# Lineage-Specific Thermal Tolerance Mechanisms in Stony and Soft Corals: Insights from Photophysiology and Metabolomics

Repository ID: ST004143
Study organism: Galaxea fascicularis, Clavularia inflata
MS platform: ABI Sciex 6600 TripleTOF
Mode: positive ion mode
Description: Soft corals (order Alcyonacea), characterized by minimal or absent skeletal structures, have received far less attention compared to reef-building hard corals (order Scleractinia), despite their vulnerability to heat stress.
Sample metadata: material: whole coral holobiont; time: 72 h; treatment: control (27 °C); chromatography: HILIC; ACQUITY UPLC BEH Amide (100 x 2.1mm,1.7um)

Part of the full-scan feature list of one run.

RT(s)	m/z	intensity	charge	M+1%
27	418.197	3.6e6	-	-
27	652.324	1.9e6	-	-
27	493.157	1.1e7	1	26
27	538.215	1.0e7	-	-
27	475.182	9.1e6	1	34
27	580.302	8.2e6	1	41
27	432.176	7.4e6	-	-
27	589.215	5.8e6	-	-
27	648.214	5.7e6	-	-
27	605.208	3.4e6	1	34
27	437.131	3.2e6	-	-
27	86.256	2.8e6	-	-
27	449.167	2.5e6	-	-
27	873.312	2.2e6	-	-
27	744.273	2.0e6	-	-
27	658.235	1.6e6	-	-
27	450.187	1.5e6	-	-
27	352.150	1.4e6	-	-
27	151.123	1.3e6	-	-
28	382.125	1.2e7	-	-
28	482.177	7.2e6	-	-
28	615.339	7.1e6	1	32
28	468.161	6.5e6	-	-
28	558.193	5.9e6	-	-
28	394.161	5.7e6	-	-
28	1086.416	4.3e6	-	-
28	1072.399	4.3e6	1	81
28	748.266	4.3e6	1	41
28	571.313	4.0e6	-	-
28	1015.376	3.6e6	-	-
28	536.277	3.0e6	-	-
28	815.309	2.6e6	-	-
28	538.291	1.8e6	-	-
28	228.087	1.7e6	-	-
29	544.177	9.0e6	-	-
29	664.244	3.7e6	-	-
29	706.257	3.6e6	-	-
29	737.251	3.2e6	-	-
29	810.296	2.7e6	-	-
29	633.350	2.7e6	-	-
29	607.189	2.2e6	-	-
29	746.291	2.1e6	-	-
29	626.220	1.6e7	-	-
29	457.193	1.4e7	-	-
29	751.267	1.1e7	1	43
29	522.220	1.1e7	-	-
29	426.151	9.8e6	-	-
29	573.181	7.2e6	-	-
29	505.157	6.7e6	-	-
29	552.230	5.1e6	-	-
29	455.254	1.8e6	-	-
30	1033.388	3.7e6	-	-
30	269.227	2.2e6	-	-
31	820.324	1.0e7	-	-
31	573.219	9.7e6	-	-
31	72.361	2.5e6	-	-
31	781.312	1.6e7	-	-
31	644.354	1.6e7	-	-
31	671.354	1.4e7	-	-
31	634.243	1.3e7	-	-
31	432.140	1.2e7	-	-
31	517.193	1.1e7	-	-
31	490.182	9.0e6	-	-
31	430.125	7.7e6	-	-
31	767.295	7.6e6	-	-
31	571.202	7.5e6	-	-
31	544.222	7.4e6	-	-
31	536.205	5.3e6	-	-
31	626.343	4.1e6	-	-
32	676.333	1.5e7	-	-
32	560.322	1.3e7	-	-
32	74.696	1.3e7	-	-
32	592.190	1.3e7	-	-
32	464.167	1.3e7	1	38
32	709.293	1.2e7	1	35
32	579.306	9.3e6	-	-
32	501.296	8.6e6	-	-
32	618.328	8.2e6	-	-
32	535.281	6.6e6	-	-
32	553.291	4.9e6	-	-
32	653.262	4.0e6	-	-
33	572.208	1.5e7	-	-
33	263.066	1.3e7	-	-
33	604.312	1.2e7	1	47
33	203.179	1.1e7	-	-
33	173.035	9.0e6	-	-
33	495.197	8.5e6	-	-
33	321.108	7.2e6	-	-
33	264.087	6.4e6	-	-
33	630.338	5.1e6	-	-
33	581.209	4.9e6	-	-
33	293.077	4.8e6	-	-
33	544.291	4.8e6	-	-
33	463.154	4.5e6	-	-
33	451.190	4.5e6	-	-
33	759.370	1.4e7	-	-
33	198.076	1.2e7	-	-
33	166.014	1.2e7	-	-
33	217.061	1.1e7	-	-
33	239.102	8.7e6	-	-
33	338.123	7.8e6	-	-
33	203.045	7.1e6	-	-
33	299.124	7.0e6	-	-
33	219.076	6.6e6	-	-
33	282.097	5.9e6	-	-
33	567.194	5.4e6	-	-
33	310.092	5.0e6	-	-
33	306.080	4.7e6	-	-
33	205.061	4.5e6	-	-
33	191.045	4.5e6	-	-
33	639.251	3.5e6	-	-
34	378.129	1.6e7	-	-
34	410.232	1.3e7	-	-
34	428.243	1.3e7	1	31
34	393.177	1.2e7	-	-
34	641.240	1.2e7	-	-
34	505.291	9.9e6	-	-
34	626.256	8.6e6	-	-
34	581.399	8.6e6	-	-
34	510.248	8.6e6	-	-
34	538.204	7.5e6	-	-
34	486.183	7.3e6	-	-
34	441.187	4.8e6	-	-
34	514.203	4.2e6	-	-
35	514.167	1.5e7	-	-
35	542.275	1.4e7	-	-
35	279.174	1.1e7	-	-
35	251.179	1.1e7	-	-
35	350.233	1.0e7	-	-
35	466.183	7.7e6	-	-
35	674.365	7.0e6	-	-
35	479.183	6.8e6	-	-
35	225.164	6.7e6	-	-
35	157.101	6.4e6	-	-
35	503.177	6.3e6	-	-
35	524.188	5.6e6	-	-
35	183.117	5.5e6	-	-
35	471.161	5.0e6	-	-
35	435.159	3.3e6	-	-
35	499.192	1.6e7	-	-
35	213.076	1.4e7	-	-
35	199.060	1.3e7	-	-
35	299.201	1.2e7	-	-
35	482.177	1.0e7	-	-
35	273.097	9.7e6	-	-
35	281.113	9.6e6	-	-
35	468.161	9.2e6	-	-
35	517.291	7.8e6	-	-
35	171.065	7.4e6	-	-
35	280.264	7.3e6	-	-
35	185.044	6.8e6	-	-
35	216.087	6.4e6	-	-
35	244.082	5.9e6	-	-
35	169.101	5.8e6	-	-
35	171.117	5.3e6	-	-
35	147.117	4.6e6	-	-
35	780.301	4.4e6	-	-
35	374.133	4.4e6	-	-
35	450.151	4.3e6	-	-
36	74.696	1.4e7	-	-
36	194.045	1.1e7	-	-
36	242.102	1.1e7	-	-
36	152.034	1.1e7	-	-
36	443.352	1.1e7	-	-
36	326.122	8.0e6	-	-
36	612.240	8.0e6	-	-
36	723.272	8.0e6	-	-
36	86.024	8.0e6	-	-
36	198.040	7.6e6	-	-
36	287.237	7.1e6	-	-
36	117.066	7.0e6	-	-
36	114.055	5.8e6	-	-
37	228.087	1.6e7	-	-
37	765.282	1.4e7	-	-
37	312.106	1.3e7	-	-
37	448.172	1.3e7	-	-
37	451.342	1.2e7	-	-
37	440.166	1.0e7	-	-
37	478.219	1.0e7	-	-
37	649.235	8.7e6	-	-
37	431.148	7.0e6	-	-
37	119.086	6.8e6	-	-
37	459.209	1.5e7	-	-
37	387.180	1.4e7	-	-
37	434.156	1.4e7	-	-
37	464.203	1.1e7	-	-
37	338.143	9.3e6	-	-
37	249.087	7.5e6	-	-
37	549.250	6.6e6	-	-
37	635.221	5.8e6	-	-
38	189.029	1.4e7	-	-
38	396.141	1.0e7	-	-
38	294.097	3.9e6	-	-
39	362.269	1.5e7	-	-
39	217.123	1.5e7	-	-
39	187.014	1.4e7	-	-
39	355.114	1.4e7	-	-
39	388.172	1.3e7	-	-
39	235.071	1.2e7	-	-
39	323.088	1.2e7	-	-
